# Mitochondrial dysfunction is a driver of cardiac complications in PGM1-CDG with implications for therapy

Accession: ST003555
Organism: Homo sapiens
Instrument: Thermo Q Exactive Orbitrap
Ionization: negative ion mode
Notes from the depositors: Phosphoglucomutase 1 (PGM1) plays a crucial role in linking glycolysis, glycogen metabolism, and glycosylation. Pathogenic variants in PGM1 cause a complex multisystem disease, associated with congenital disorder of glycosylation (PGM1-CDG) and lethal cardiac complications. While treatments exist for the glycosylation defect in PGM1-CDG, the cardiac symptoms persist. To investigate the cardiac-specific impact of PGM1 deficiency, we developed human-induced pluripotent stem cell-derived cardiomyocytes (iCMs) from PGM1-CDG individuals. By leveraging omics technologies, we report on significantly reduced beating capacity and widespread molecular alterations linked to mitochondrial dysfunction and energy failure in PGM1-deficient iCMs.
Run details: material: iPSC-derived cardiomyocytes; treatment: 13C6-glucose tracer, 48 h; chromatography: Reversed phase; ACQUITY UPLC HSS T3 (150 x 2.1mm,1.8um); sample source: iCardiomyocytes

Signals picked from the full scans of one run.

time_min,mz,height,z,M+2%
24.62,285.262,3.2e6,1,-
24.63,223.145,1.2e6,-,-
24.63,481.328,5.3e5,-,-
24.66,313.213,1.1e6,-,-
24.66,526.359,6.1e5,-,-
24.67,212.166,4.2e6,1,-
24.67,574.387,1.0e6,1,-
24.68,347.233,1.0e6,1,-
24.69,251.176,1.6e6,1,-
24.70,142.124,5.5e6,1,-
24.70,244.155,2.0e6,-,-
24.70,312.127,1.9e6,1,-
24.70,171.103,6.2e5,-,-
24.71,240.124,1.1e6,-,-
24.71,191.108,6.8e5,-,-
24.72,342.228,1.1e7,1,-
24.72,509.360,4.4e6,1,6
24.74,227.129,1.5e7,1,-
24.74,310.166,1.6e6,1,-
24.74,183.139,1.3e6,-,-
24.74,454.281,7.8e5,1,-
24.74,512.343,6.7e5,-,-
24.75,73.030,1.5e7,-,-
24.75,282.171,2.5e6,1,-
24.75,113.097,5.9e5,-,-
24.75,537.319,4.9e5,-,-
24.77,166.124,8.2e5,-,-
24.78,184.134,4.8e6,1,-
24.78,511.339,2.4e6,-,-
24.78,370.186,5.6e5,-,-
24.78,140.145,5.2e5,-,-
24.78,156.100,4.9e5,-,-
24.80,285.182,5.6e5,-,-
24.80,340.285,4.9e5,-,-
24.81,229.144,9.5e6,1,-
24.81,344.207,3.7e6,1,-
24.81,510.392,1.8e6,1,-
24.82,266.140,9.4e5,-,-
24.82,237.161,5.1e5,-,-
24.82,301.213,5.0e5,-,-
24.83,283.239,2.3e6,-,-
24.83,238.145,1.7e6,1,-
24.83,539.334,8.7e5,-,-
24.83,319.215,7.1e5,-,-
24.83,324.145,5.7e5,-,-
24.83,456.297,5.0e5,-,-
24.84,343.259,1.1e7,1,-
24.84,199.134,9.7e5,-,-
24.84,330.191,6.8e5,-,-
24.87,242.176,5.8e6,1,6
24.87,289.165,8.2e5,-,-
24.87,225.161,4.8e5,-,-
24.88,238.108,8.0e5,-,-
24.88,411.123,4.3e5,-,-
24.90,209.118,7.7e5,-,-
24.90,142.087,6.7e5,-,-
24.90,483.308,5.5e5,-,-
24.91,243.171,2.5e6,-,-
24.91,197.118,7.3e5,-,-
24.92,312.181,3.5e6,1,-
24.92,296.150,9.2e5,-,-
24.92,138.092,5.1e5,-,-
24.94,523.339,1.4e6,1,-
24.94,236.096,8.0e5,-,-
24.96,100.077,7.8e5,-,-
24.97,356.207,2.9e6,1,-
24.97,213.150,1.1e6,-,-
24.98,222.150,1.3e6,-,-
24.98,256.119,6.0e5,-,-
25.00,116.929,1.2e7,-,-
25.00,116.921,4.9e6,-,-
25.00,227.176,2.7e6,1,-
25.00,298.165,1.1e6,1,-
25.01,228.160,1.5e7,1,-
25.02,87.009,4.9e6,-,-
25.02,272.186,2.2e6,-,-
25.02,99.009,4.3e5,-,-
25.03,268.155,4.8e6,1,-
25.04,282.198,4.8e5,-,-
25.05,226.140,5.4e5,-,-
25.06,132.924,5.0e6,-,-
25.06,507.344,1.5e6,-,-
25.06,210.146,7.8e5,-,-
25.08,256.155,1.2e7,1,-
25.08,347.233,1.6e6,1,-
25.09,574.387,7.5e5,1,-
25.10,354.191,2.3e6,1,-
25.10,407.255,6.2e5,-,-
25.10,424.306,4.3e5,-,-
25.11,223.095,4.2e6,1,-
25.11,225.150,1.2e6,-,-
25.11,327.265,4.4e5,-,-
25.12,305.098,4.5e5,-,-
25.13,254.176,6.2e6,1,-
25.13,304.176,4.7e5,-,-
25.14,116.929,1.1e7,-,-
25.14,367.296,1.2e6,1,-
25.14,255.171,7.2e5,-,-
25.14,401.265,4.6e5,-,-
25.15,183.139,1.4e6,-,-
25.15,369.275,5.3e5,-,-
25.16,166.087,4.3e5,-,-
25.17,285.218,5.9e5,-,-
25.19,522.355,1.9e6,1,-
25.19,239.176,1.3e6,-,-
25.21,295.202,1.3e7,1,-
25.21,153.092,1.1e6,-,-
25.22,303.228,2.2e6,1,-
25.23,155.002,1.5e6,-,-
25.23,290.197,4.8e5,-,-
25.24,187.134,5.3e5,-,-
25.25,208.101,6.2e5,-,-
25.25,285.190,4.4e5,-,-
25.26,284.150,1.8e6,1,-
25.26,201.150,7.5e5,-,-
25.26,239.129,4.7e5,-,-
25.27,160.106,6.2e5,-,-
25.28,144.111,1.0e6,-,-
25.28,298.275,5.4e5,-,-
25.29,340.212,7.1e6,1,-
25.29,284.186,2.9e6,-,-
25.29,214.181,1.7e6,-,-
25.29,209.106,1.1e6,-,-
25.29,295.155,6.5e5,-,-
25.29,372.202,6.4e5,-,-
25.29,422.291,4.3e5,-,-
25.31,143.108,1.2e7,-,-
25.31,264.160,1.0e6,-,-
25.32,237.161,4.3e5,-,-
25.33,302.233,4.4e5,-,-
25.34,241.192,1.3e6,-,-
25.35,296.186,1.1e7,1,-
25.35,243.171,1.9e6,-,-
25.35,301.213,1.5e6,1,-
25.35,289.185,8.9e5,-,-
25.35,328.249,6.0e5,-,-
25.35,151.077,5.9e5,-,-
25.37,218.140,5.6e6,1,-
25.37,98.061,4.2e6,1,-
25.38,425.338,1.5e7,1,3
25.38,288.181,5.6e6,-,-
25.38,303.192,1.7e6,-,-
25.38,207.150,1.5e6,1,-
25.38,277.192,4.4e5,-,-
25.38,226.181,2.0e6,1,-
25.38,297.218,1.9e6,1,-
25.38,312.127,1.7e6,-,-
25.38,411.322,1.3e6,1,-
25.38,592.470,4.9e5,-,-
25.38,240.153,4.8e5,-,-
25.39,154.124,1.0e6,-,-
25.39,536.371,7.5e5,-,-
25.39,341.207,4.4e5,-,-
25.40,240.154,9.9e5,-,-
25.41,521.360,7.6e5,1,-
25.41,537.355,6.3e5,-,-
25.42,481.329,3.5e6,1,-
25.42,322.163,3.4e6,1,-
25.42,467.313,2.4e6,1,-
25.42,469.329,7.1e5,-,-
25.42,606.486,4.9e5,-,-
25.44,184.171,2.3e6,1,-
25.44,171.122,8.4e5,-,-
25.44,503.310,6.9e5,-,-
25.44,236.202,6.3e5,-,-
25.45,85.030,1.0e6,-,-
25.45,451.318,4.8e5,-,-
25.46,317.207,2.2e6,1,-
25.46,413.302,1.7e6,1,-
25.46,498.355,1.7e6,1,-
25.46,399.286,8.4e5,1,-
25.46,210.114,5.9e5,-,-
25.46,240.124,5.7e5,-,-
25.46,253.144,5.4e5,-,-
25.47,266.176,7.9e6,1,-
25.47,257.187,4.4e6,1,-
25.47,171.150,1.7e6,-,-
25.47,385.306,1.1e6,1,-
25.47,484.339,9.2e5,1,-
25.47,269.195,7.4e5,-,-
25.47,240.167,6.8e5,-,-
25.48,233.118,9.6e5,-,-
25.48,342.191,7.2e5,-,-
25.48,489.295,5.6e5,-,-
25.49,280.155,7.1e5,-,-
25.50,325.213,1.1e6,-,-
25.51,350.233,1.1e6,-,-
25.55,523.376,4.2e6,1,-
25.55,509.360,3.2e6,1,-
25.55,525.391,1.6e6,1,-
25.55,511.376,1.5e6,1,-
25.55,524.407,9.4e5,1,-
25.56,344.243,1.1e7,1,-
25.56,284.223,7.6e6,-,-
25.56,370.223,1.0e6,-,-
25.56,318.183,9.4e5,-,-
25.56,320.199,4.3e5,-,-
25.57,284.132,1.0e6,-,-
25.58,343.259,1.3e7,1,-
25.58,510.392,8.2e5,1,-
25.58,319.215,6.3e5,-,-
25.59,142.124,6.8e6,1,-
25.59,73.030,4.8e6,-,-
25.59,283.239,3.5e6,1,-
25.59,198.150,3.3e6,1,-
25.59,139.077,2.2e6,-,-
25.59,285.226,1.5e6,-,-
25.59,266.212,6.0e5,-,-
25.59,194.119,5.7e5,-,-
25.60,222.114,8.7e5,-,-
25.60,427.354,5.0e5,-,-
25.61,127.001,1.9e6,-,-
25.61,342.300,1.3e7,1,-
25.61,339.228,1.8e6,1,-
25.62,337.285,1.1e6,-,-
25.62,424.305,4.3e5,-,-
25.66,211.134,1.1e7,1,-
25.66,127.113,4.8e5,-,-
25.67,373.270,4.9e5,-,-
25.69,183.139,1.8e6,1,-
25.69,145.087,1.7e6,-,-
25.72,337.213,4.6e5,-,-
25.73,302.197,1.8e6,1,-
25.74,328.285,1.2e7,1,2
25.74,201.150,1.5e6,-,-
25.74,338.197,8.2e5,-,-
25.74,193.123,5.6e5,-,-
25.75,379.223,4.7e5,-,-
25.76,223.020,1.7e6,-,-
25.78,196.171,1.2e6,-,-
25.81,371.254,2.5e6,-,-
25.81,327.228,2.2e6,1,-
25.81,262.145,6.4e5,-,-
25.82,240.124,5.3e5,-,-
25.84,116.929,9.1e6,-,-
25.84,372.258,5.8e5,-,-
25.84,381.239,5.0e5,-,-
25.84,185.043,4.7e5,-,-
25.85,73.030,3.4e6,-,-
25.85,298.165,1.4e6,1,-
25.85,242.176,1.5e7,1,-
25.85,312.217,2.7e6,-,-
25.85,252.197,1.9e6,1,-
25.85,223.134,5.7e5,-,-
25.85,248.165,4.3e5,-,-
25.86,292.155,1.6e6,-,-
25.88,313.221,4.6e5,-,-
25.89,155.108,4.6e5,-,-
25.90,359.254,2.3e6,1,-
25.90,265.200,6.0e5,-,-
25.92,102.056,2.8e6,-,-
25.92,357.239,1.6e6,1,-
25.92,298.275,1.2e6,1,-
25.93,264.197,3.5e6,-,-
25.93,251.213,1.4e6,-,-
25.93,308.186,1.3e6,1,-
25.93,354.191,1.2e6,1,-
25.93,267.208,7.6e5,-,-
25.94,116.929,8.9e6,-,-
25.94,239.060,2.2e6,-,-
25.94,325.201,1.2e6,1,-
25.94,240.197,7.4e5,-,-
25.94,526.387,6.5e5,-,-
25.94,223.028,5.3e5,-,-
25.95,310.202,1.1e7,1,-
25.95,327.265,7.1e5,-,-
25.96,228.160,6.9e6,1,-
25.96,329.244,3.5e6,1,-
25.96,415.317,6.7e5,-,-
25.97,192.139,3.7e6,1,-
25.97,469.365,4.3e5,-,-
25.98,293.223,7.0e5,-,-
25.98,352.158,4.7e5,-,-
26.00,252.160,1.2e6,1,-
26.00,495.344,5.4e5,-,-
26.01,186.150,8.1e5,-,-
26.02,283.103,2.7e6,-,-
26.02,329.216,8.5e5,-,-
26.03,281.223,4.2e6,1,-
26.03,316.212,1.5e6,-,-
26.03,335.233,1.2e6,-,-
26.03,384.238,6.7e5,-,-
26.04,116.929,9.1e6,-,-
26.04,334.249,7.2e6,1,-
26.04,208.134,6.0e6,1,-
26.04,155.071,1.3e6,-,-
26.04,561.403,7.5e5,1,-
26.05,292.191,3.1e6,1,-
26.05,181.123,1.1e6,-,-
26.05,223.083,6.7e5,-,-
26.06,366.301,5.5e5,-,-
26.06,226.171,4.8e5,-,-
26.07,299.186,1.1e6,1,-
26.08,401.338,1.0e6,-,-
26.09,243.160,7.8e5,-,-
26.09,322.202,9.1e5,-,-
26.10,299.197,4.6e5,-,-
26.12,354.228,6.1e6,1,-
26.16,328.212,4.7e6,-,-
26.16,393.348,7.6e5,-,-
26.16,241.156,7.2e5,-,-
26.16,221.166,4.6e5,-,-
26.17,368.316,8.5e5,1,-
26.17,372.202,6.2e5,-,-
26.18,187.134,8.6e5,-,-
26.19,255.179,6.8e5,-,-
26.20,345.275,1.6e6,-,-
26.20,395.255,9.6e5,1,-
26.20,279.171,4.5e5,-,-
26.21,365.244,2.7e6,1,-
26.22,142.020,1.1e6,-,-
26.22,303.228,6.1e5,-,-
26.22,285.254,4.7e5,-,-
26.23,140.108,2.4e6,-,-
26.25,326.233,1.4e7,1,-
26.25,266.212,5.6e6,1,-
26.25,318.228,8.4e5,-,-
26.25,224.075,6.8e5,-,-
26.26,142.124,5.3e6,1,-
26.26,326.197,1.9e6,-,-
26.26,279.207,1.6e6,1,-
26.26,224.129,1.5e6,-,-
26.26,194.155,1.1e6,-,-
26.26,509.397,5.2e5,-,-
26.27,256.192,2.3e6,1,-
26.27,100.077,9.0e5,-,-
26.27,351.228,5.4e5,-,-
26.27,582.486,5.1e5,-,-
26.28,383.254,5.3e6,1,-
26.28,323.233,3.1e6,1,-
26.28,416.022,2.6e6,1,-
26.28,296.132,1.2e6,-,-
26.28,324.178,1.1e6,-,-
26.28,223.145,9.4e5,-,-
26.28,493.365,6.0e5,-,-
26.28,525.391,4.6e5,-,-
26.28,302.189,4.5e5,-,-
26.29,250.145,1.6e6,-,-
26.29,309.218,1.5e6,1,-
26.29,315.192,1.0e6,-,-
26.29,355.223,9.9e5,-,-
26.31,286.202,1.9e6,1,-
26.31,221.155,1.3e6,1,-
26.31,250.181,1.2e6,1,-
26.31,375.178,5.2e5,-,-
26.31,520.329,4.5e5,-,-
26.32,236.105,1.8e6,-,-
26.32,220.147,6.7e5,-,-
26.32,382.223,4.4e5,-,-
26.33,264.160,8.0e5,-,-
26.35,254.176,4.7e6,-,-
26.35,372.239,1.9e6,1,-
26.35,239.165,9.2e5,-,-
26.35,174.114,7.0e5,-,-
26.36,309.254,4.6e5,-,-
26.37,309.170,5.4e5,-,-
26.38,363.228,9.8e5,1,-
26.39,312.290,8.3e6,1,-
26.40,283.239,4.0e6,1,-
26.40,73.030,2.9e6,-,-
26.40,319.215,9.9e5,-,-
26.42,369.239,3.5e6,1,-
26.42,75.009,2.9e6,-,-
26.45,239.129,3.5e6,1,-
26.46,395.328,1.3e6,1,-
26.46,262.181,1.3e6,1,-
26.46,427.281,8.4e5,-,-
26.46,195.139,6.4e5,-,-
26.47,240.197,7.2e5,-,-
26.48,385.306,1.2e6,-,-
26.48,377.244,5.1e5,-,-
26.50,169.048,1.0e6,-,-
26.50,412.270,7.0e5,-,-
26.50,169.012,5.0e5,-,-
26.51,278.176,2.7e6,1,-
26.51,371.254,1.4e6,1,-
26.51,401.338,1.2e6,1,-
26.51,375.278,1.1e6,1,-
26.51,198.114,9.8e5,-,-
26.51,407.255,5.4e5,-,-
26.51,254.212,5.1e5,-,-
26.51,234.135,4.5e5,-,-
26.52,339.301,7.6e6,1,-
26.52,238.218,7.6e5,-,-
26.52,258.207,4.6e5,-,-
26.53,227.176,3.4e6,1,-
26.53,183.187,2.6e6,-,-
26.53,566.455,7.4e5,1,-
26.53,181.171,7.1e5,-,-
26.54,509.360,1.2e6,1,-
26.54,242.212,1.1e6,-,-
26.55,329.207,1.6e6,-,-
26.56,496.339,1.3e6,1,-
26.56,234.150,1.1e6,-,-
26.56,318.183,9.4e5,-,-
26.56,305.163,6.1e5,-,-
26.56,342.228,1.6e7,1,2
26.56,269.187,9.7e6,1,-
26.56,199.145,9.1e6,1,-
26.56,340.212,6.3e6,1,-
